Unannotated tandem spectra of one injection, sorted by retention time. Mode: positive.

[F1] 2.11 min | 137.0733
| Product m/z | Intensity |
| ---: | ---: |
| 93.028 | 27 |
| 93.043 | 24 |
| 93.989 | 21 |
| 94.040 | 80 |
| 97.091 | 27 |
| 103.039 | 24 |
| 107.014 | 19 |
| 107.052 | 20 |
| 112.045 | 39 |
| 114.046 | 19 |
| 121.052 | 41 |
| 122.037 | 100 |
| 123.039 | 15 |
| 125.967 | 19 |

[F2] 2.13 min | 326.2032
| Product m/z | Intensity |
| ---: | ---: |
| 110.071 | 43 |
| 168.089 | 27 |
| 194.126 | 14 |
| 205.075 | 16 |
| 205.117 | 14 |
| 241.064 | 14 |
| 262.079 | 18 |
| 262.150 | 14 |
| 265.151 | 32 |
| 280.089 | 16 |
| 280.168 | 100 |
| 281.140 | 19 |
| 281.165 | 32 |
| 291.194 | 15 |

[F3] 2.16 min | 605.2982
| Product m/z | Intensity |
| ---: | ---: |
| 137.060 | 100 |
| 163.073 | 14 |
| 255.017 | 11 |
| 261.112 | 14 |
| 275.055 | 9 |
| 284.123 | 9 |
| 285.042 | 14 |
| 301.106 | 13 |
| 365.134 | 22 |
| 490.753 | 10 |
| 601.081 | 9 |
| 602.735 | 9 |
| 603.221 | 9 |
| 603.668 | 16 |

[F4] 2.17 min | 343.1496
| Product m/z | Intensity |
| ---: | ---: |
| 97.061 | 10 |
| 105.034 | 26 |
| 107.047 | 10 |
| 110.039 | 14 |
| 163.075 | 100 |
| 164.080 | 15 |
| 168.088 | 18 |
| 171.097 | 14 |
| 181.049 | 35 |
| 185.079 | 23 |
| 216.064 | 11 |
| 267.089 | 13 |
| 286.137 | 11 |
| 341.160 | 16 |

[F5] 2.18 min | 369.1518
| Product m/z | Intensity |
| ---: | ---: |
| 170.059 | 29 |
| 171.077 | 36 |
| 185.079 | 100 |
| 186.135 | 33 |
| 196.215 | 36 |
| 201.122 | 32 |
| 263.107 | 31 |
| 271.052 | 53 |
| 273.180 | 32 |
| 280.122 | 32 |
| 284.059 | 32 |
| 351.135 | 36 |
| 366.146 | 38 |
| 367.204 | 45 |

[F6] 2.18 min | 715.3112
| Product m/z | Intensity |
| ---: | ---: |
| 130.068 | 7 |
| 153.051 | 10 |
| 154.049 | 7 |
| 366.139 | 19 |
| 366.206 | 8 |
| 367.136 | 7 |
| 369.116 | 100 |
| 370.118 | 33 |
| 371.113 | 10 |
| 417.119 | 7 |
| 539.166 | 12 |
| 648.810 | 9 |
| 668.476 | 8 |
| 712.811 | 7 |

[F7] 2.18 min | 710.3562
| Product m/z | Intensity |
| ---: | ---: |
| 153.054 | 18 |
| 177.002 | 8 |
| 185.081 | 54 |
| 186.082 | 11 |
| 325.172 | 8 |
| 347.134 | 35 |
| 364.133 | 8 |
| 365.135 | 100 |
| 366.138 | 24 |
| 367.144 | 9 |
| 369.111 | 34 |
| 402.170 | 8 |
| 432.507 | 8 |
| 539.648 | 8 |

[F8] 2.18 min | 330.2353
| Product m/z | Intensity |
| ---: | ---: |
| 110.977 | 10 |
| 149.060 | 100 |
| 150.062 | 10 |
| 173.127 | 23 |
| 186.971 | 10 |
| 200.105 | 36 |
| 201.121 | 16 |
| 213.160 | 14 |
| 240.065 | 11 |
| 267.089 | 10 |
| 272.140 | 11 |
| 289.135 | 11 |
| 307.775 | 11 |
| 312.193 | 14 |

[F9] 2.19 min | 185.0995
| Product m/z | Intensity |
| ---: | ---: |
| 95.014 | 5 |
| 110.037 | 8 |
| 111.043 | 5 |
| 112.019 | 4 |
| 123.045 | 6 |
| 125.060 | 24 |
| 127.039 | 4 |
| 139.039 | 6 |
| 141.091 | 5 |
| 153.055 | 100 |
| 154.062 | 41 |
| 155.067 | 7 |
| 157.087 | 5 |
| 170.057 | 15 |

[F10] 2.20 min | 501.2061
| Product m/z | Intensity |
| ---: | ---: |
| 136.085 | 38 |
| 185.075 | 37 |
| 186.088 | 46 |
| 216.152 | 38 |
| 237.969 | 38 |
| 283.152 | 100 |
| 342.070 | 40 |
| 368.181 | 40 |
| 395.013 | 40 |
| 427.173 | 40 |
| 432.143 | 38 |
| 494.708 | 41 |
| 498.655 | 68 |
| 499.209 | 56 |

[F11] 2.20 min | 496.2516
| Product m/z | Intensity |
| ---: | ---: |
| 108.060 | 8 |
| 110.037 | 13 |
| 125.058 | 16 |
| 127.036 | 11 |
| 153.054 | 18 |
| 154.062 | 16 |
| 170.059 | 12 |
| 178.059 | 11 |
| 185.081 | 100 |
| 281.114 | 11 |
| 281.136 | 11 |
| 311.109 | 9 |
| 319.070 | 8 |
| 348.135 | 16 |

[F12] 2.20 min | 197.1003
| Product m/z | Intensity |
| ---: | ---: |
| 105.033 | 5 |
| 108.021 | 20 |
| 119.049 | 6 |
| 123.043 | 5 |
| 125.059 | 30 |
| 126.064 | 4 |
| 136.020 | 5 |
| 151.039 | 100 |
| 152.044 | 13 |
| 153.043 | 5 |
| 157.035 | 4 |
| 167.033 | 4 |
| 179.070 | 54 |
| 180.076 | 9 |

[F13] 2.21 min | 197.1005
| Product m/z | Intensity |
| ---: | ---: |
| 95.085 | 4 |
| 99.043 | 4 |
| 108.019 | 16 |
| 109.023 | 4 |
| 123.044 | 5 |
| 125.059 | 47 |
| 126.065 | 5 |
| 135.077 | 4 |
| 151.039 | 100 |
| 152.042 | 16 |
| 163.073 | 6 |
| 179.070 | 50 |
| 180.075 | 8 |
| 181.086 | 9 |

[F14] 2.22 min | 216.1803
| Product m/z | Intensity |
| ---: | ---: |
| 110.072 | 8 |
| 119.073 | 8 |
| 130.123 | 13 |
| 139.075 | 10 |
| 149.061 | 11 |
| 153.094 | 7 |
| 155.107 | 11 |
| 164.079 | 12 |
| 178.022 | 8 |
| 181.087 | 14 |
| 196.845 | 8 |
| 198.149 | 100 |
| 199.105 | 12 |
| 199.154 | 15 |

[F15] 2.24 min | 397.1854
| Product m/z | Intensity |
| ---: | ---: |
| 155.060 | 6 |
| 156.089 | 6 |
| 167.069 | 12 |
| 187.101 | 6 |
| 189.095 | 6 |
| 209.077 | 100 |
| 210.082 | 16 |
| 211.101 | 6 |
| 215.138 | 6 |
| 237.080 | 6 |
| 363.178 | 7 |
| 379.149 | 6 |
| 395.128 | 13 |
| 395.202 | 10 |

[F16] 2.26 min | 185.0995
| Product m/z | Intensity |
| ---: | ---: |
| 95.014 | 5 |
| 110.034 | 10 |
| 111.044 | 7 |
| 123.044 | 5 |
| 123.080 | 7 |
| 125.059 | 20 |
| 126.061 | 6 |
| 127.040 | 5 |
| 139.038 | 12 |
| 142.062 | 5 |
| 151.075 | 7 |
| 153.054 | 100 |
| 154.062 | 35 |
| 170.056 | 13 |

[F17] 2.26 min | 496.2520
| Product m/z | Intensity |
| ---: | ---: |
| 125.058 | 12 |
| 133.051 | 8 |
| 153.054 | 19 |
| 154.062 | 20 |
| 185.080 | 100 |
| 186.084 | 8 |
| 197.079 | 7 |
| 209.079 | 21 |
| 227.091 | 18 |
| 251.091 | 8 |
| 281.102 | 25 |
| 299.114 | 15 |
| 317.122 | 17 |
| 347.131 | 9 |

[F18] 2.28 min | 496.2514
| Product m/z | Intensity |
| ---: | ---: |
| 153.054 | 14 |
| 185.080 | 100 |
| 186.085 | 28 |
| 209.082 | 25 |
| 227.092 | 18 |
| 229.049 | 12 |
| 250.088 | 13 |
| 267.154 | 13 |
| 281.096 | 16 |
| 282.115 | 14 |
| 285.126 | 13 |
| 299.111 | 13 |
| 317.120 | 12 |
| 347.130 | 22 |

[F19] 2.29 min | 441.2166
| Product m/z | Intensity |
| ---: | ---: |
| 107.049 | 90 |
| 113.082 | 84 |
| 124.038 | 94 |
| 141.067 | 81 |
| 181.054 | 84 |
| 183.116 | 100 |
| 258.111 | 94 |
| 272.048 | 94 |
| 283.082 | 84 |
| 340.090 | 100 |
| 374.109 | 87 |
| 387.127 | 84 |
| 397.149 | 87 |
| 438.218 | 87 |

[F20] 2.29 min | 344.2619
| Product m/z | Intensity |
| ---: | ---: |
| 105.034 | 37 |
| 121.027 | 15 |
| 133.085 | 41 |
| 163.075 | 51 |
| 177.113 | 17 |
| 178.114 | 7 |
| 181.085 | 8 |
| 185.077 | 10 |
| 195.125 | 12 |
| 247.124 | 10 |
| 283.177 | 13 |
| 309.189 | 8 |
| 327.201 | 100 |
| 328.204 | 12 |

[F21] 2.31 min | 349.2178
| Product m/z | Intensity |
| ---: | ---: |
| 91.056 | 24 |
| 132.053 | 26 |
| 132.097 | 24 |
| 141.068 | 25 |
| 154.081 | 30 |
| 169.062 | 26 |
| 182.078 | 28 |
| 183.103 | 25 |
| 185.077 | 100 |
| 205.103 | 28 |
| 219.117 | 27 |
| 293.057 | 27 |
| 320.116 | 31 |
| 346.206 | 26 |

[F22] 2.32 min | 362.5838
| Product m/z | Intensity |
| ---: | ---: |
| 105.034 | 46 |
| 123.044 | 28 |
| 143.113 | 32 |
| 144.121 | 18 |
| 163.074 | 100 |
| 164.078 | 35 |
| 185.162 | 30 |
| 188.126 | 19 |
| 213.160 | 21 |
| 281.101 | 18 |
| 285.082 | 27 |
| 327.130 | 18 |
| 343.154 | 18 |
| 360.143 | 23 |

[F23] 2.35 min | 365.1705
| Product m/z | Intensity |
| ---: | ---: |
| 102.045 | 68 |
| 103.049 | 73 |
| 119.079 | 100 |
| 129.102 | 73 |
| 139.052 | 76 |
| 165.017 | 76 |
| 165.056 | 76 |
| 167.069 | 79 |
| 189.059 | 79 |
| 241.108 | 82 |
| 268.068 | 76 |
| 292.071 | 85 |
| 323.157 | 94 |
| 353.677 | 79 |

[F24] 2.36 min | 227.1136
| Product m/z | Intensity |
| ---: | ---: |
| 123.008 | 16 |
| 123.043 | 22 |
| 123.114 | 17 |
| 125.022 | 16 |
| 140.047 | 21 |
| 149.061 | 14 |
| 153.092 | 23 |
| 155.071 | 77 |
| 169.122 | 22 |
| 173.084 | 16 |
| 181.049 | 100 |
| 181.085 | 18 |
| 209.080 | 55 |
| 209.150 | 20 |

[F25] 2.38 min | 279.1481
| Product m/z | Intensity |
| ---: | ---: |
| 103.053 | 24 |
| 105.067 | 36 |
| 120.082 | 100 |
| 121.038 | 23 |
| 121.082 | 54 |
| 132.103 | 27 |
| 141.086 | 25 |
| 147.040 | 29 |
| 153.056 | 27 |
| 179.132 | 24 |
| 184.154 | 32 |
| 222.082 | 26 |
| 242.134 | 25 |
| 243.047 | 25 |

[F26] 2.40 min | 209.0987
| Product m/z | Intensity |
| ---: | ---: |
| 95.084 | 41 |
| 109.063 | 29 |
| 117.070 | 28 |
| 121.099 | 24 |
| 123.080 | 46 |
| 147.115 | 30 |
| 149.060 | 44 |
| 149.094 | 100 |
| 153.093 | 24 |
| 161.133 | 32 |
| 179.142 | 33 |
| 190.123 | 25 |
| 207.102 | 46 |
| 207.139 | 36 |

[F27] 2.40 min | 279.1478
| Product m/z | Intensity |
| ---: | ---: |
| 103.054 | 39 |
| 120.082 | 100 |
| 121.088 | 30 |
| 136.073 | 29 |
| 138.049 | 26 |
| 159.100 | 26 |
| 180.914 | 28 |
| 196.059 | 26 |
| 217.190 | 27 |
| 235.073 | 29 |
| 241.074 | 27 |
| 243.115 | 43 |
| 245.129 | 26 |
| 261.134 | 43 |

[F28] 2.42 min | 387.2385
| Product m/z | Intensity |
| ---: | ---: |
| 95.088 | 17 |
| 123.084 | 11 |
| 133.086 | 17 |
| 135.120 | 13 |
| 149.097 | 13 |
| 161.134 | 11 |
| 177.113 | 21 |
| 189.124 | 24 |
| 207.136 | 100 |
| 208.143 | 12 |
| 209.154 | 11 |
| 221.136 | 11 |
| 371.228 | 82 |
| 372.233 | 14 |

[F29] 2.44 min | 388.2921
| Product m/z | Intensity |
| ---: | ---: |
| 133.087 | 44 |
| 177.112 | 39 |
| 207.138 | 17 |
| 209.155 | 9 |
| 221.043 | 5 |
| 221.141 | 7 |
| 236.111 | 4 |
| 265.162 | 5 |
| 283.174 | 10 |
| 327.200 | 6 |
| 366.124 | 4 |
| 371.226 | 100 |
| 372.228 | 22 |
| 373.230 | 8 |

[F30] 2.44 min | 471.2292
| Product m/z | Intensity |
| ---: | ---: |
| 164.086 | 53 |
| 203.104 | 57 |
| 207.066 | 57 |
| 214.116 | 81 |
| 215.134 | 100 |
| 217.047 | 96 |
| 219.058 | 57 |
| 243.083 | 60 |
| 260.161 | 77 |
| 283.151 | 62 |
| 293.097 | 57 |
| 443.095 | 55 |
| 463.241 | 57 |
| 468.269 | 57 |

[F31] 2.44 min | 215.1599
| Product m/z | Intensity |
| ---: | ---: |
| 91.055 | 13 |
| 97.028 | 14 |
| 99.056 | 14 |
| 105.037 | 11 |
| 113.060 | 25 |
| 124.040 | 13 |
| 154.069 | 13 |
| 154.122 | 73 |
| 155.106 | 100 |
| 156.111 | 22 |
| 160.983 | 12 |
| 172.078 | 12 |
| 179.111 | 12 |
| 206.790 | 12 |

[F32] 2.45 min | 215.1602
| Product m/z | Intensity |
| ---: | ---: |
| 95.085 | 10 |
| 105.035 | 14 |
| 120.066 | 13 |
| 121.104 | 11 |
| 137.097 | 14 |
| 153.090 | 11 |
| 154.122 | 35 |
| 155.106 | 100 |
| 156.112 | 16 |
| 159.069 | 8 |
| 163.073 | 13 |
| 165.104 | 8 |
| 169.098 | 8 |
| 197.124 | 10 |

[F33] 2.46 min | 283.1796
| Product m/z | Intensity |
| ---: | ---: |
| 112.972 | 25 |
| 124.120 | 25 |
| 147.081 | 28 |
| 172.059 | 66 |
| 181.029 | 31 |
| 203.065 | 41 |
| 223.135 | 33 |
| 229.112 | 25 |
| 236.080 | 30 |
| 265.015 | 29 |
| 265.139 | 100 |
| 266.141 | 44 |
| 269.137 | 28 |
| 281.134 | 59 |

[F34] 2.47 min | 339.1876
| Product m/z | Intensity |
| ---: | ---: |
| 121.039 | 7 |
| 125.065 | 6 |
| 139.052 | 7 |
| 153.088 | 5 |
| 155.112 | 6 |
| 175.071 | 6 |
| 181.083 | 5 |
| 190.067 | 5 |
| 193.061 | 6 |
| 251.079 | 6 |
| 275.166 | 6 |
| 277.138 | 5 |
| 323.162 | 6 |
| 337.104 | 100 |

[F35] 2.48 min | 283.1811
| Product m/z | Intensity |
| ---: | ---: |
| 139.052 | 15 |
| 144.065 | 15 |
| 163.072 | 16 |
| 172.059 | 100 |
| 187.107 | 15 |
| 203.068 | 23 |
| 218.068 | 16 |
| 227.074 | 19 |
| 240.159 | 39 |
| 242.075 | 16 |
| 247.138 | 15 |
| 251.084 | 79 |
| 265.145 | 17 |
| 281.137 | 57 |

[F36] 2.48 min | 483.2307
| Product m/z | Intensity |
| ---: | ---: |
| 124.994 | 59 |
| 151.036 | 63 |
| 153.061 | 98 |
| 176.109 | 54 |
| 194.043 | 59 |
| 222.147 | 54 |
| 271.111 | 67 |
| 283.152 | 83 |
| 311.056 | 85 |
| 331.084 | 100 |
| 406.187 | 54 |
| 466.753 | 63 |
| 480.177 | 67 |
| 481.224 | 59 |

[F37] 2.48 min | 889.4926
| Product m/z | Intensity |
| ---: | ---: |
| 111.046 | 8 |
| 175.077 | 6 |
| 187.110 | 9 |
| 189.089 | 8 |
| 193.090 | 11 |
| 199.114 | 7 |
| 211.113 | 6 |
| 247.135 | 11 |
| 265.143 | 100 |
| 266.147 | 12 |
| 267.146 | 6 |
| 283.152 | 14 |
| 445.207 | 38 |
| 446.212 | 13 |

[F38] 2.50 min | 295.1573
| Product m/z | Intensity |
| ---: | ---: |
| 107.049 | 29 |
| 115.054 | 48 |
| 144.056 | 28 |
| 145.064 | 59 |
| 161.097 | 36 |
| 173.059 | 80 |
| 197.096 | 32 |
| 203.068 | 41 |
| 215.070 | 100 |
| 215.105 | 48 |
| 233.084 | 42 |
| 239.105 | 36 |
| 245.117 | 33 |
| 277.119 | 38 |

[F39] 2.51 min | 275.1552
| Product m/z | Intensity |
| ---: | ---: |
| 115.057 | 24 |
| 128.062 | 21 |
| 144.057 | 37 |
| 145.065 | 38 |
| 161.095 | 52 |
| 170.068 | 20 |
| 183.082 | 20 |
| 185.095 | 44 |
| 211.110 | 30 |
| 215.069 | 54 |
| 215.107 | 23 |
| 223.131 | 28 |
| 233.081 | 100 |
| 239.107 | 29 |

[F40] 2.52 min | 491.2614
| Product m/z | Intensity |
| ---: | ---: |
| 107.049 | 100 |
| 108.053 | 13 |
| 127.037 | 17 |
| 145.048 | 31 |
| 149.096 | 61 |
| 163.060 | 62 |
| 173.059 | 38 |
| 197.096 | 13 |
| 215.106 | 28 |
| 233.077 | 13 |
| 233.116 | 30 |
| 257.115 | 29 |
| 275.125 | 37 |
| 325.111 | 17 |

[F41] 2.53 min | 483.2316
| Product m/z | Intensity |
| ---: | ---: |
| 107.049 | 17 |
| 115.041 | 20 |
| 121.038 | 15 |
| 128.040 | 14 |
| 167.068 | 17 |
| 203.038 | 20 |
| 217.021 | 17 |
| 250.076 | 100 |
| 283.149 | 18 |
| 367.100 | 24 |
| 385.113 | 16 |
| 480.174 | 42 |
| 480.679 | 23 |
| 481.180 | 21 |

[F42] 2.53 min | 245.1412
| Product m/z | Intensity |
| ---: | ---: |
| 128.062 | 27 |
| 141.071 | 17 |
| 144.055 | 32 |
| 157.064 | 13 |
| 159.079 | 13 |
| 185.061 | 19 |
| 185.095 | 17 |
| 187.074 | 60 |
| 203.070 | 100 |
| 204.074 | 19 |
| 205.074 | 13 |
| 209.120 | 16 |
| 211.133 | 19 |
| 227.105 | 21 |

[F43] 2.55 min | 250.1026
| Product m/z | Intensity |
| ---: | ---: |
| 107.049 | 100 |
| 110.976 | 29 |
| 115.039 | 27 |
| 123.079 | 28 |
| 124.988 | 27 |
| 173.017 | 19 |
| 184.057 | 37 |
| 193.062 | 45 |
| 202.008 | 31 |
| 203.035 | 37 |
| 219.021 | 34 |
| 219.117 | 25 |
| 221.047 | 35 |
| 231.023 | 28 |

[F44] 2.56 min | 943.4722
| Product m/z | Intensity |
| ---: | ---: |
| 177.007 | 9 |
| 182.050 | 9 |
| 264.072 | 9 |
| 297.118 | 9 |
| 297.150 | 9 |
| 314.117 | 9 |
| 480.241 | 9 |
| 480.689 | 10 |
| 483.184 | 100 |
| 484.184 | 34 |
| 599.216 | 13 |
| 620.872 | 11 |
| 620.927 | 11 |
| 870.180 | 10 |

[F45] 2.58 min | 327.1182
| Product m/z | Intensity |
| ---: | ---: |
| 107.048 | 46 |
| 123.044 | 30 |
| 147.042 | 66 |
| 148.047 | 26 |
| 149.099 | 33 |
| 173.056 | 35 |
| 175.038 | 100 |
| 176.046 | 32 |
| 177.054 | 50 |
| 189.055 | 34 |
| 205.051 | 35 |
| 309.073 | 25 |
| 310.083 | 27 |
| 325.168 | 49 |

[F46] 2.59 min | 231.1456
| Product m/z | Intensity |
| ---: | ---: |
| 97.105 | 9 |
| 112.085 | 9 |
| 121.067 | 10 |
| 130.155 | 10 |
| 139.075 | 13 |
| 155.107 | 9 |
| 157.084 | 100 |
| 175.094 | 16 |
| 181.099 | 10 |
| 213.112 | 39 |
| 214.110 | 11 |
| 220.045 | 16 |
| 222.091 | 9 |
| 223.088 | 10 |

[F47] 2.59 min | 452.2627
| Product m/z | Intensity |
| ---: | ---: |
| 103.053 | 49 |
| 105.033 | 37 |
| 107.049 | 100 |
| 109.050 | 35 |
| 110.070 | 83 |
| 133.064 | 54 |
| 167.036 | 36 |
| 167.072 | 56 |
| 204.122 | 55 |
| 208.076 | 44 |
| 226.084 | 76 |
| 286.131 | 39 |
| 428.843 | 39 |
| 446.248 | 40 |

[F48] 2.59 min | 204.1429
| Product m/z | Intensity |
| ---: | ---: |
| 128.058 | 6 |
| 132.102 | 17 |
| 139.109 | 5 |
| 143.106 | 21 |
| 145.926 | 5 |
| 147.031 | 6 |
| 155.070 | 6 |
| 158.116 | 100 |
| 159.119 | 9 |
| 160.125 | 6 |
| 185.070 | 7 |
| 187.088 | 6 |
| 189.084 | 5 |
| 202.180 | 13 |

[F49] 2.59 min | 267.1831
| Product m/z | Intensity |
| ---: | ---: |
| 157.082 | 47 |
| 161.135 | 22 |
| 175.098 | 33 |
| 209.116 | 24 |
| 213.045 | 22 |
| 213.111 | 100 |
| 214.115 | 29 |
| 226.101 | 29 |
| 231.124 | 66 |
| 232.138 | 41 |
| 247.024 | 27 |
| 249.149 | 68 |
| 265.099 | 42 |
| 265.140 | 82 |

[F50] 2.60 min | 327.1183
| Product m/z | Intensity |
| ---: | ---: |
| 107.052 | 21 |
| 121.030 | 25 |
| 137.064 | 13 |
| 144.061 | 22 |
| 147.046 | 30 |
| 163.034 | 19 |
| 175.038 | 100 |
| 205.047 | 26 |
| 226.109 | 14 |
| 265.104 | 18 |
| 285.281 | 18 |
| 287.113 | 16 |
| 308.157 | 15 |
| 325.163 | 64 |

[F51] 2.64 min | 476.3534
| Product m/z | Intensity |
| ---: | ---: |
| 133.086 | 26 |
| 177.110 | 21 |
| 221.139 | 12 |
| 255.023 | 5 |
| 265.167 | 7 |
| 267.163 | 6 |
| 283.172 | 6 |
| 312.126 | 5 |
| 353.215 | 6 |
| 371.226 | 10 |
| 415.254 | 11 |
| 459.280 | 100 |
| 460.279 | 37 |
| 461.290 | 12 |

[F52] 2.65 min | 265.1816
| Product m/z | Intensity |
| ---: | ---: |
| 102.048 | 28 |
| 107.045 | 15 |
| 115.052 | 18 |
| 145.063 | 22 |
| 173.058 | 47 |
| 190.059 | 22 |
| 191.072 | 16 |
| 203.070 | 26 |
| 205.088 | 38 |
| 207.099 | 100 |
| 219.094 | 16 |
| 223.102 | 24 |
| 247.145 | 36 |
| 263.128 | 22 |

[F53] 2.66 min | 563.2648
| Product m/z | Intensity |
| ---: | ---: |
| 120.058 | 60 |
| 139.004 | 64 |
| 235.097 | 73 |
| 249.112 | 100 |
| 269.049 | 64 |
| 320.097 | 64 |
| 337.102 | 96 |
| 367.148 | 62 |
| 400.660 | 62 |
| 468.163 | 71 |
| 494.668 | 64 |
| 549.144 | 67 |
| 558.958 | 71 |
| 561.160 | 89 |

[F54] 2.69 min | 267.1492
| Product m/z | Intensity |
| ---: | ---: |
| 115.053 | 14 |
| 127.054 | 5 |
| 128.063 | 6 |
| 129.069 | 5 |
| 141.069 | 7 |
| 144.056 | 8 |
| 157.066 | 6 |
| 159.080 | 9 |
| 171.043 | 5 |
| 187.075 | 5 |
| 219.102 | 5 |
| 249.112 | 100 |
| 250.115 | 21 |
| 265.140 | 6 |

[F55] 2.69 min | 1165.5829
| Product m/z | Intensity |
| ---: | ---: |
| 219.094 | 5 |
| 233.121 | 5 |
| 249.051 | 4 |
| 249.112 | 89 |
| 250.114 | 21 |
| 251.126 | 6 |
| 267.123 | 100 |
| 268.125 | 10 |
| 411.166 | 5 |
| 417.162 | 5 |
| 421.183 | 13 |
| 487.261 | 5 |
| 580.216 | 4 |
| 1155.775 | 5 |

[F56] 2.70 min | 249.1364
| Product m/z | Intensity |
| ---: | ---: |
| 107.054 | 42 |
| 115.055 | 71 |
| 116.061 | 76 |
| 128.060 | 51 |
| 129.070 | 81 |
| 141.071 | 57 |
| 155.056 | 52 |
| 157.064 | 69 |
| 159.081 | 58 |
| 187.074 | 100 |
| 189.089 | 97 |
| 204.077 | 58 |
| 219.095 | 46 |
| 231.101 | 57 |

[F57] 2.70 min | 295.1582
| Product m/z | Intensity |
| ---: | ---: |
| 99.046 | 4 |
| 116.095 | 4 |
| 121.037 | 5 |
| 133.063 | 5 |
| 137.063 | 4 |
| 139.050 | 7 |
| 172.123 | 4 |
| 252.095 | 4 |
| 261.174 | 6 |
| 277.118 | 100 |
| 277.897 | 4 |
| 278.120 | 26 |
| 279.135 | 8 |
| 293.136 | 4 |

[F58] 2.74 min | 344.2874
| Product m/z | Intensity |
| ---: | ---: |
| 105.033 | 40 |
| 115.044 | 9 |
| 132.103 | 12 |
| 153.051 | 10 |
| 155.080 | 10 |
| 162.835 | 10 |
| 163.074 | 100 |
| 164.077 | 11 |
| 181.049 | 47 |
| 182.052 | 12 |
| 185.166 | 11 |
| 199.178 | 10 |
| 213.166 | 15 |
| 325.108 | 12 |

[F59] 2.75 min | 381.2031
| Product m/z | Intensity |
| ---: | ---: |
| 121.033 | 19 |
| 135.042 | 16 |
| 139.049 | 21 |
| 177.065 | 16 |
| 201.088 | 18 |
| 221.120 | 16 |
| 233.123 | 16 |
| 235.079 | 17 |
| 290.093 | 16 |
| 301.143 | 17 |
| 345.146 | 23 |
| 362.209 | 18 |
| 363.152 | 100 |
| 364.160 | 35 |

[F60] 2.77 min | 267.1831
| Product m/z | Intensity |
| ---: | ---: |
| 107.048 | 9 |
| 139.114 | 8 |
| 186.077 | 10 |
| 187.112 | 8 |
| 205.055 | 7 |
| 219.009 | 7 |
| 221.027 | 14 |
| 237.016 | 9 |
| 239.038 | 9 |
| 241.079 | 7 |
| 249.115 | 7 |
| 251.059 | 10 |
| 265.103 | 70 |
| 265.141 | 100 |

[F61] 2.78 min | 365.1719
| Product m/z | Intensity |
| ---: | ---: |
| 94.045 | 19 |
| 107.049 | 40 |
| 125.099 | 21 |
| 139.112 | 20 |
| 167.070 | 100 |
| 197.055 | 19 |
| 205.067 | 19 |
| 207.087 | 21 |
| 218.094 | 20 |
| 225.053 | 22 |
| 253.087 | 23 |
| 271.769 | 19 |
| 310.007 | 24 |
| 363.179 | 69 |

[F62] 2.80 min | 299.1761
| Product m/z | Intensity |
| ---: | ---: |
| 99.042 | 44 |
| 107.049 | 58 |
| 127.071 | 63 |
| 201.130 | 51 |
| 209.077 | 49 |
| 219.017 | 64 |
| 254.718 | 44 |
| 255.055 | 44 |
| 257.251 | 54 |
| 265.152 | 78 |
| 279.138 | 88 |
| 283.154 | 47 |
| 290.086 | 46 |
| 297.167 | 100 |

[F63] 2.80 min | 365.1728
| Product m/z | Intensity |
| ---: | ---: |
| 123.043 | 23 |
| 148.052 | 28 |
| 149.059 | 20 |
| 167.069 | 100 |
| 173.129 | 14 |
| 218.131 | 37 |
| 225.057 | 23 |
| 236.139 | 73 |
| 243.098 | 15 |
| 253.077 | 15 |
| 283.078 | 15 |
| 290.092 | 14 |
| 333.134 | 22 |
| 363.164 | 17 |

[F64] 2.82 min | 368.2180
| Product m/z | Intensity |
| ---: | ---: |
| 93.047 | 6 |
| 136.047 | 12 |
| 148.050 | 18 |
| 149.058 | 7 |
| 181.055 | 8 |
| 218.128 | 25 |
| 219.127 | 7 |
| 236.139 | 100 |
| 237.141 | 20 |
| 243.069 | 6 |
| 290.184 | 6 |
| 365.141 | 6 |
| 366.137 | 32 |
| 366.215 | 7 |

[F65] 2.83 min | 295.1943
| Product m/z | Intensity |
| ---: | ---: |
| 95.060 | 36 |
| 121.040 | 50 |
| 121.099 | 22 |
| 133.064 | 23 |
| 139.049 | 100 |
| 139.112 | 25 |
| 151.038 | 20 |
| 157.121 | 21 |
| 177.061 | 18 |
| 211.077 | 18 |
| 237.092 | 18 |
| 253.129 | 18 |
| 279.133 | 26 |
| 293.143 | 60 |

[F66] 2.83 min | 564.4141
| Product m/z | Intensity |
| ---: | ---: |
| 133.087 | 17 |
| 156.084 | 10 |
| 177.114 | 21 |
| 221.138 | 10 |
| 283.175 | 11 |
| 307.154 | 10 |
| 310.191 | 10 |
| 321.103 | 11 |
| 337.101 | 17 |
| 353.209 | 10 |
| 365.136 | 11 |
| 547.331 | 100 |
| 548.336 | 13 |
| 550.342 | 13 |

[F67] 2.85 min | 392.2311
| Product m/z | Intensity |
| ---: | ---: |
| 149.023 | 6 |
| 160.062 | 15 |
| 169.020 | 5 |
| 172.062 | 15 |
| 173.068 | 7 |
| 188.057 | 12 |
| 189.067 | 8 |
| 202.073 | 6 |
| 254.094 | 7 |
| 260.150 | 100 |
| 261.152 | 19 |
| 273.111 | 7 |
| 338.066 | 5 |
| 361.169 | 8 |

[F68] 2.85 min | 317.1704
| Product m/z | Intensity |
| ---: | ---: |
| 105.034 | 58 |
| 137.059 | 14 |
| 149.059 | 100 |
| 150.062 | 32 |
| 151.074 | 16 |
| 161.097 | 10 |
| 167.098 | 10 |
| 173.092 | 12 |
| 175.075 | 12 |
| 196.059 | 15 |
| 261.044 | 10 |
| 271.097 | 28 |
| 287.125 | 11 |
| 299.128 | 18 |

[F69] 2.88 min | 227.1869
| Product m/z | Intensity |
| ---: | ---: |
| 109.101 | 90 |
| 110.104 | 18 |
| 121.102 | 36 |
| 123.079 | 43 |
| 127.111 | 36 |
| 133.099 | 25 |
| 149.133 | 20 |
| 151.111 | 94 |
| 163.147 | 19 |
| 169.122 | 23 |
| 191.142 | 52 |
| 207.139 | 21 |
| 209.154 | 100 |
| 210.158 | 20 |

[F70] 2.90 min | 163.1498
| Product m/z | Intensity |
| ---: | ---: |
| 89.060 | 5 |
| 101.096 | 19 |
| 102.097 | 5 |
| 104.059 | 2 |
| 104.884 | 2 |
| 105.034 | 11 |
| 107.047 | 2 |
| 107.070 | 100 |
| 108.073 | 5 |
| 116.963 | 3 |
| 119.084 | 2 |
| 131.049 | 5 |
| 145.122 | 3 |
| 146.037 | 2 |

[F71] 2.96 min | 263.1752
| Product m/z | Intensity |
| ---: | ---: |
| 97.100 | 7 |
| 125.096 | 45 |
| 126.098 | 9 |
| 153.090 | 6 |
| 171.101 | 75 |
| 182.109 | 14 |
| 189.112 | 34 |
| 209.151 | 20 |
| 227.128 | 84 |
| 227.162 | 7 |
| 228.131 | 20 |
| 235.060 | 6 |
| 245.138 | 100 |
| 246.140 | 16 |

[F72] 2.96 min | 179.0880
| Product m/z | Intensity |
| ---: | ---: |
| 91.056 | 10 |
| 107.049 | 15 |
| 107.070 | 41 |
| 119.046 | 14 |
| 133.066 | 15 |
| 136.048 | 8 |
| 147.043 | 94 |
| 148.050 | 24 |
| 161.061 | 56 |
| 162.062 | 14 |
| 163.132 | 100 |
| 164.139 | 10 |
| 169.059 | 7 |
| 177.092 | 7 |

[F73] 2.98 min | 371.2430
| Product m/z | Intensity |
| ---: | ---: |
| 105.068 | 7 |
| 121.102 | 9 |
| 122.072 | 8 |
| 133.101 | 100 |
| 134.105 | 7 |
| 135.080 | 7 |
| 137.095 | 36 |
| 149.133 | 12 |
| 173.131 | 12 |
| 191.143 | 87 |
| 192.145 | 14 |
| 209.153 | 37 |
| 368.218 | 6 |
| 369.220 | 19 |

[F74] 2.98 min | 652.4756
| Product m/z | Intensity |
| ---: | ---: |
| 177.113 | 40 |
| 221.142 | 30 |
| 265.166 | 40 |
| 309.134 | 23 |
| 315.156 | 24 |
| 337.105 | 100 |
| 338.105 | 40 |
| 339.176 | 23 |
| 368.238 | 21 |
| 393.193 | 21 |
| 395.198 | 22 |
| 565.095 | 21 |
| 635.384 | 91 |
| 636.391 | 58 |

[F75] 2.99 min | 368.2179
| Product m/z | Intensity |
| ---: | ---: |
| 133.101 | 10 |
| 136.049 | 10 |
| 148.049 | 27 |
| 149.059 | 8 |
| 150.060 | 4 |
| 185.112 | 5 |
| 192.098 | 4 |
| 199.080 | 4 |
| 218.130 | 22 |
| 219.133 | 5 |
| 236.138 | 100 |
| 237.142 | 18 |
| 366.137 | 14 |
| 366.199 | 5 |

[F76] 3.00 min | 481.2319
| Product m/z | Intensity |
| ---: | ---: |
| 122.035 | 14 |
| 137.060 | 100 |
| 138.063 | 11 |
| 194.072 | 11 |
| 222.066 | 8 |
| 237.087 | 11 |
| 285.111 | 20 |
| 286.118 | 8 |
| 297.111 | 34 |
| 313.101 | 8 |
| 421.165 | 26 |
| 422.162 | 10 |
| 433.167 | 20 |
| 434.165 | 8 |

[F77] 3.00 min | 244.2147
| Product m/z | Intensity |
| ---: | ---: |
| 94.064 | 14 |
| 95.083 | 9 |
| 119.053 | 9 |
| 119.083 | 10 |
| 145.120 | 9 |
| 156.074 | 9 |
| 162.098 | 10 |
| 165.160 | 9 |
| 198.183 | 100 |
| 207.099 | 26 |
| 207.140 | 20 |
| 225.107 | 23 |
| 231.086 | 10 |
| 239.000 | 10 |

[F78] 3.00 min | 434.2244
| Product m/z | Intensity |
| ---: | ---: |
| 106.027 | 18 |
| 107.050 | 31 |
| 124.038 | 88 |
| 149.093 | 23 |
| 228.754 | 12 |
| 250.070 | 32 |
| 268.082 | 100 |
| 269.084 | 15 |
| 272.120 | 12 |
| 286.094 | 24 |
| 289.096 | 21 |
| 395.652 | 12 |
| 415.135 | 13 |
| 416.169 | 22 |

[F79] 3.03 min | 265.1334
| Product m/z | Intensity |
| ---: | ---: |
| 115.053 | 24 |
| 117.069 | 12 |
| 128.062 | 17 |
| 145.064 | 21 |
| 147.042 | 11 |
| 173.060 | 72 |
| 190.062 | 37 |
| 203.070 | 16 |
| 205.085 | 100 |
| 206.089 | 10 |
| 209.117 | 16 |
| 217.085 | 42 |
| 218.094 | 9 |
| 235.097 | 10 |

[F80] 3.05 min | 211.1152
| Product m/z | Intensity |
| ---: | ---: |
| 95.087 | 24 |
| 105.031 | 42 |
| 106.042 | 43 |
| 121.067 | 37 |
| 121.100 | 30 |
| 123.054 | 23 |
| 123.080 | 28 |
| 123.114 | 22 |
| 133.100 | 81 |
| 149.059 | 100 |
| 149.090 | 22 |
| 167.069 | 57 |
| 194.126 | 22 |
| 209.082 | 48 |

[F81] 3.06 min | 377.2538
| Product m/z | Intensity |
| ---: | ---: |
| 97.100 | 5 |
| 105.067 | 1 |
| 107.085 | 2 |
| 120.084 | 1 |
| 125.096 | 10 |
| 126.099 | 2 |
| 143.105 | 3 |
| 171.101 | 100 |
| 172.104 | 10 |
| 179.064 | 1 |
| 189.112 | 69 |
| 190.116 | 6 |
| 248.138 | 1 |
| 359.215 | 1 |

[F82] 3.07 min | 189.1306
| Product m/z | Intensity |
| ---: | ---: |
| 97.101 | 28 |
| 107.084 | 12 |
| 115.054 | 7 |
| 125.096 | 100 |
| 126.099 | 17 |
| 135.081 | 8 |
| 137.098 | 6 |
| 143.106 | 20 |
| 144.110 | 5 |
| 153.090 | 14 |
| 171.101 | 67 |
| 172.104 | 10 |
| 173.106 | 7 |
| 187.115 | 9 |

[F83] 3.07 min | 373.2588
| Product m/z | Intensity |
| ---: | ---: |
| 95.086 | 5 |
| 107.086 | 9 |
| 109.101 | 18 |
| 119.085 | 9 |
| 123.079 | 5 |
| 133.100 | 12 |
| 135.117 | 25 |
| 137.096 | 5 |
| 175.148 | 14 |
| 179.069 | 8 |
| 193.159 | 57 |
| 194.160 | 5 |
| 211.169 | 100 |
| 212.171 | 12 |

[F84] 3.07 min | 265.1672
| Product m/z | Intensity |
| ---: | ---: |
| 115.054 | 49 |
| 145.068 | 30 |
| 147.044 | 24 |
| 149.094 | 45 |
| 173.061 | 37 |
| 190.066 | 36 |
| 191.111 | 31 |
| 205.085 | 100 |
| 206.086 | 31 |
| 209.116 | 100 |
| 217.088 | 37 |
| 231.141 | 22 |
| 249.148 | 63 |
| 263.125 | 21 |

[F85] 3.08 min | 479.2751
| Product m/z | Intensity |
| ---: | ---: |
| 107.049 | 100 |
| 127.038 | 21 |
| 133.066 | 34 |
| 140.071 | 12 |
| 147.080 | 24 |
| 168.065 | 24 |
| 181.052 | 12 |
| 187.111 | 19 |
| 215.074 | 12 |
| 269.099 | 15 |
| 281.152 | 83 |
| 282.156 | 29 |
| 299.163 | 32 |
| 317.171 | 19 |

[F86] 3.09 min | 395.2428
| Product m/z | Intensity |
| ---: | ---: |
| 98.037 | 87 |
| 107.047 | 83 |
| 125.061 | 83 |
| 154.056 | 97 |
| 165.106 | 100 |
| 173.077 | 80 |
| 200.184 | 87 |
| 233.080 | 83 |
| 234.162 | 83 |
| 253.103 | 87 |
| 324.097 | 97 |
| 371.715 | 90 |
| 376.186 | 100 |
| 377.319 | 93 |

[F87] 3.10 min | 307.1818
| Product m/z | Intensity |
| ---: | ---: |
| 107.049 | 80 |
| 107.084 | 69 |
| 118.038 | 71 |
| 139.035 | 69 |
| 142.080 | 80 |
| 163.080 | 66 |
| 169.126 | 69 |
| 184.000 | 66 |
| 193.075 | 66 |
| 195.102 | 66 |
| 207.073 | 66 |
| 249.117 | 77 |
| 276.123 | 66 |
| 305.139 | 100 |

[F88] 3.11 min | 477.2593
| Product m/z | Intensity |
| ---: | ---: |
| 107.049 | 84 |
| 129.053 | 29 |
| 137.059 | 85 |
| 175.074 | 32 |
| 195.099 | 30 |
| 213.089 | 29 |
| 281.153 | 48 |
| 287.126 | 31 |
| 299.162 | 30 |
| 331.155 | 100 |
| 343.156 | 40 |
| 367.154 | 40 |
| 385.164 | 37 |
| 423.182 | 38 |

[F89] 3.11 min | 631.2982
| Product m/z | Intensity |
| ---: | ---: |
| 133.105 | 55 |
| 137.060 | 79 |
| 181.120 | 53 |
| 208.117 | 55 |
| 222.070 | 51 |
| 237.096 | 92 |
| 287.167 | 51 |
| 307.152 | 53 |
| 316.172 | 53 |
| 319.150 | 100 |
| 416.100 | 53 |
| 589.352 | 53 |
| 620.203 | 55 |
| 628.227 | 72 |

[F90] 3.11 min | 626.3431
| Product m/z | Intensity |
| ---: | ---: |
| 107.049 | 32 |
| 108.050 | 19 |
| 133.065 | 27 |
| 147.067 | 9 |
| 165.089 | 11 |
| 219.111 | 9 |
| 277.093 | 10 |
| 295.094 | 11 |
| 297.148 | 29 |
| 315.159 | 100 |
| 316.161 | 26 |
| 317.174 | 16 |
| 340.152 | 9 |
| 463.198 | 12 |

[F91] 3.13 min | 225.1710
| Product m/z | Intensity |
| ---: | ---: |
| 111.044 | 17 |
| 127.078 | 11 |
| 135.117 | 14 |
| 137.097 | 13 |
| 139.112 | 13 |
| 151.109 | 15 |
| 163.112 | 11 |
| 165.125 | 11 |
| 181.125 | 14 |
| 189.129 | 18 |
| 191.108 | 23 |
| 207.032 | 14 |
| 207.137 | 100 |
| 208.137 | 13 |

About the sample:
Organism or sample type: Homo sapiens
MS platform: maXis
Preparation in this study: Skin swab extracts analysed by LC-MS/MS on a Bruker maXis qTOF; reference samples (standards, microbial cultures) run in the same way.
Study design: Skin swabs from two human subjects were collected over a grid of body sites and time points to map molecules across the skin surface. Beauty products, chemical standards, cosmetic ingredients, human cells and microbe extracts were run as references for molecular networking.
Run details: material: skin swab
Data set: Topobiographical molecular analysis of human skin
